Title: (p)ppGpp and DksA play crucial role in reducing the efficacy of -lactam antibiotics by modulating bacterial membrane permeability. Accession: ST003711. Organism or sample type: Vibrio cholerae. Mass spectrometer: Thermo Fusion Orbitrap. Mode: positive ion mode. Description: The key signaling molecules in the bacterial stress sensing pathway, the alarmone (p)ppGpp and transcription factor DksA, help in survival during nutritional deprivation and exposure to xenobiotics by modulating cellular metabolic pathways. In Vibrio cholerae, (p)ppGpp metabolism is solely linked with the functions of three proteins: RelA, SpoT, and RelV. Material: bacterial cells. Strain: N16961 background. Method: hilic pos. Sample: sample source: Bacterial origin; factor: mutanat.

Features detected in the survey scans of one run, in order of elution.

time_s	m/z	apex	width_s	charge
1328	682.487	5.0e3	21	-
1329	766.310	5.2e3	18	-
1329	532.532	4.9e3	44	-
1331	128.143	1.3e4	35	-
1333	434.313	1.1e4	35	-
1333	454.171	5.5e3	21	-
1337	712.346	5.9e3	43	-
1337	680.398	5.7e3	94	-
1337	958.156	4.6e3	19	-
1338	832.241	4.6e3	12	-
1340	915.336	5.1e3	41	-
1344	473.265	2.5e4	18	-
1345	719.396	6.6e3	30	-
1345	510.567	5.3e3	11	-
1347	137.944	5.4e3	18	-
1347	451.173	4.7e3	48	-
1349	936.266	5.0e3	25	-
1349	526.432	4.8e3	27	-
1353	964.220	5.5e3	25	-
1354	511.194	5.7e3	66	-
1356	388.731	5.0e3	106	-
1358	912.378	5.7e3	32	-
1360	766.310	5.0e3	28	-
1360	988.107	4.7e3	35	-
1361	347.316	5.0e3	48	-
1361	839.604	4.7e3	41	-
1368	827.625	5.4e3	27	-
